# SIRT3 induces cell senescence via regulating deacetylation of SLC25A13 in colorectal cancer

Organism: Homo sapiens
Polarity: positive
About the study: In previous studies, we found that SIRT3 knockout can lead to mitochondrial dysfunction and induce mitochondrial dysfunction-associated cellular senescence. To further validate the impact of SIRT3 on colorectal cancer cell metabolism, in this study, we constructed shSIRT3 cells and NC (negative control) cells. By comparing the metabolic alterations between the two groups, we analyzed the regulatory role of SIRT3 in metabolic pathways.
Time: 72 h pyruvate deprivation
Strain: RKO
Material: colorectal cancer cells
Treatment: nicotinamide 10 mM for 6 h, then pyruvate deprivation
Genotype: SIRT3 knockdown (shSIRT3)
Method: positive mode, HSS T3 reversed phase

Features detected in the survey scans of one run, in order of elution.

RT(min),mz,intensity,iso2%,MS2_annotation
0.06,89.0599,2.1e7,-,
0.09,89.0599,2.3e7,-,
0.12,84.0810,6.9e7,-,
0.21,84.0810,6.7e7,-,
0.23,84.0810,6.4e7,-,
0.32,99.0805,1.3e7,-,
0.34,89.0599,2.3e7,-,
0.41,75.0444,1.4e7,-,
0.50,99.0805,1.3e7,-,
0.52,89.0599,2.3e7,-,
0.71,89.0599,2.3e7,-,
0.78,84.0810,4.7e7,-,
0.90,84.0810,4.9e7,-,
0.93,89.0599,2.0e7,-,
1.00,141.9580,5.8e6,-,
1.02,86.9929,3.9e7,-,
1.02,130.0163,1.2e7,-,
1.06,128.0188,1.3e8,15,
1.06,86.9929,5.7e7,17,
1.06,110.0085,3.5e7,16,
1.06,129.0196,1.6e7,3,
1.06,151.0346,1.5e7,16,
1.06,146.0292,1.5e7,13,
1.06,145.0339,1.4e7,11,
1.06,100.0244,1.0e7,16,
1.06,161.0287,7.0e6,14,
1.06,82.0141,6.0e6,-,
1.06,82.5374,5.7e6,-,
1.07,105.0032,1.3e8,15,
1.07,86.9929,6.4e7,15,
1.07,123.0135,1.9e7,15,
1.07,106.0040,1.8e7,2,
1.07,132.9977,1.7e7,14,
1.07,218.9826,1.3e7,26,
1.07,151.0081,9.8e6,13,
1.07,87.9937,8.6e6,-,
1.07,147.0495,6.2e6,13,
1.07,145.0489,5.5e6,-,
1.10,84.0811,2.8e7,-,
1.10,147.1121,1.9e7,-,
1.10,130.0858,9.4e6,-,
1.13,90.9768,6.3e7,-,
1.13,272.9429,1.4e7,15,
1.13,204.9560,9.3e6,-,
1.14,146.1645,5.9e7,-,spermidine; C7H19N3 [M+H]+
1.14,408.9170,9.9e6,14,
1.14,340.9300,9.0e6,14,
1.16,129.1382,8.8e6,-,C7H17N2+
1.16,476.9044,5.7e6,16,
1.17,226.9503,2.3e8,1,
1.17,90.9768,1.1e8,-,
1.17,362.9244,6.7e7,2,
1.17,158.9633,6.5e7,1,
1.17,430.9116,6.1e7,2,
1.17,294.9374,4.0e7,2,
1.17,498.8987,3.8e7,-,
1.17,566.8856,3.1e7,3,
1.17,702.8595,2.4e7,-,
1.17,634.8725,2.4e7,3,
1.17,770.8465,1.8e7,-,
1.17,838.8335,1.6e7,6,
1.17,378.8982,1.6e7,7,
1.17,514.8727,8.9e6,-,
1.17,906.8208,7.0e6,-,
1.17,650.8464,6.0e6,-,
1.17,718.8333,5.9e6,-,
1.19,242.9242,4.1e7,7,
1.19,115.0364,1.6e7,-,
1.19,446.8853,1.6e7,6,
1.19,310.9111,1.1e7,-,
1.19,582.8595,8.5e6,-,
1.19,174.9372,7.3e6,-,
1.22,164.9293,9.2e7,-,
1.22,142.9475,5.3e7,-,
1.22,180.9031,1.8e7,-,
1.23,222.8876,9.6e6,-,
1.25,80.9481,6.4e7,-,
1.25,216.9217,3.9e7,33,
1.25,219.0255,1.3e7,7,
1.25,232.8955,1.1e7,-,
1.25,148.9347,8.2e6,-,
1.25,274.8799,7.3e6,-,
1.25,280.8458,6.0e6,-,
1.26,197.1001,2.6e7,-,Arginine; C6H14N4O2 [M+Na]+
1.26,219.0818,2.6e7,-,
1.26,82.9452,2.1e7,-,
1.26,206.8930,1.5e7,-,
1.26,208.8900,1.0e7,-,
1.26,264.8512,1.0e7,-,
1.26,138.9059,9.5e6,-,
1.26,228.0361,7.4e6,-,
1.26,222.8668,7.2e6,-,
1.26,112.8955,7.1e6,-,
1.26,140.9029,6.4e6,-,
1.26,98.9188,6.2e6,-,
1.27,175.1182,7.8e7,-,Arginine; C6H14N4O2 [M+H]+
1.27,206.0544,4.7e7,-,
1.27,188.1749,1.3e7,-,N1-Acetylspermidine; C9H21N3O [M+H]+
1.27,134.0183,9.2e6,-,
1.27,178.0579,8.8e6,-,
1.27,256.8194,7.3e6,-,
1.27,144.0625,7.1e6,-,
1.27,172.0573,6.3e6,-,
1.29,184.0725,8.9e7,-,C5H15NO4P [M]+
1.29,191.0394,2.8e7,-,
1.29,156.0761,2.5e7,-,C6H9N3O2 [M+H]+
1.29,143.9874,7.9e6,-,
1.29,106.0498,7.2e6,-,
1.29,112.0368,7.1e6,-,
1.29,155.0420,6.3e6,-,
1.29,178.0078,5.6e6,-,
1.30,104.1070,8.0e8,-,
1.30,147.0758,1.5e8,-,C5H10N2O3 [M+H]+
1.30,120.0652,1.1e8,-,C4H10NO3+
1.30,169.0576,6.3e7,-,C5H10N2O3 [M+Na]+
1.30,105.1103,4.4e7,-,
1.30,142.0469,3.5e7,-,
1.30,243.1822,3.0e7,-,
1.30,164.0286,2.8e7,-,
1.30,84.0810,1.8e7,-,C5H10N+
1.30,185.0315,1.8e7,-,
1.30,151.0471,6.0e6,-,
1.32,130.0494,1.3e8,1,
1.32,84.0446,7.9e7,-,
1.32,98.9842,6.2e7,-,
1.32,203.0517,4.4e7,1,
1.32,102.0550,2.5e7,-,
1.32,280.0906,9.1e6,-,C8H20NO6P [M+Na]+
1.32,214.0052,7.5e6,-,
1.33,148.0598,4.7e8,1,glutamic acid; C5H9NO4 [M+H]+
1.33,170.0416,1.3e8,1,
1.33,258.1088,5.9e7,-,C8H21NO6P+
1.33,192.0234,5.4e7,-,
1.33,186.0155,1.7e7,-,
1.33,311.9814,1.7e7,-,
1.33,289.9997,1.4e7,-,
1.33,89.0599,1.4e7,-,
1.33,399.1425,1.1e7,-,C15H23N6O5S+
1.33,361.0574,9.9e6,-,
1.33,152.0311,8.3e6,-,
1.33,333.9633,7.7e6,-,
1.33,409.9578,7.3e6,-,
1.33,207.9973,7.3e6,-,
1.33,115.1115,7.1e6,-,
1.33,339.0757,6.6e6,-,
1.33,431.9398,5.5e6,-,
1.34,84.0447,9.4e7,-,
1.34,118.0860,3.2e7,-,
1.34,175.0569,1.4e7,-,
1.34,104.0706,8.9e6,-,
1.36,137.0704,1.9e8,-,
1.36,162.1117,1.0e8,-,C7H16NO3+
1.36,75.0444,7.7e6,-,
1.36,262.9055,7.5e6,-,
1.36,120.9658,6.5e6,-,
1.36,195.0019,5.6e6,-,
1.37,142.9474,2.0e7,-,
1.39,265.1104,1.6e8,5,C12H17N4OS+
1.39,84.0810,2.7e7,-,C5H10N+
1.39,173.0413,2.1e7,-,
1.39,99.0805,8.1e6,-,
1.39,127.0386,7.6e6,-,C6H7O3+
1.39,115.1115,7.4e6,-,
1.39,145.0489,5.8e6,-,C6H9O4+
1.40,115.0364,4.7e7,-,
1.40,132.0755,4.5e7,-,C4H10N3O2+
1.41,129.0654,3.5e7,-,C5H9N2O2+
1.41,332.0933,2.1e7,-,
1.41,178.0701,2.0e7,-,C6H12NO5+
1.41,310.1115,1.4e7,-,
1.41,244.0779,1.1e7,-,
1.41,114.0660,8.8e6,-,
1.41,280.1011,7.5e6,-,
1.43,116.0704,1.1e9,-,
1.43,263.1448,4.7e7,-,C8H19N6O4+
1.43,630.0672,3.2e7,-,
1.43,203.1493,2.5e7,-,
1.43,608.0855,2.2e7,-,
1.43,652.0491,1.9e7,-,
1.43,138.0520,1.8e7,-,
1.43,134.0264,1.4e7,-,
1.43,112.0503,1.0e7,-,
1.43,255.0962,9.8e6,-,
1.43,123.0549,9.6e6,-,C6H7N2O+
1.43,204.0856,9.6e6,-,
1.43,231.1328,9.4e6,-,
1.43,136.0475,8.0e6,-,
1.43,244.0915,7.6e6,-,
1.43,347.0232,7.6e6,-,
1.43,224.1270,7.0e6,-,
1.43,325.0413,6.5e6,-,
1.43,256.0801,6.2e6,-,
1.43,348.0679,6.0e6,-,
1.43,134.0805,5.7e6,-,
1.43,160.1325,5.7e6,-,
1.44,204.1221,2.3e7,-,C9H18NO4+
1.44,150.0767,1.7e7,-,
1.44,282.1181,1.1e7,-,C11H16N5O4+
1.44,674.0308,7.2e6,-,
1.44,170.0318,5.7e6,-,
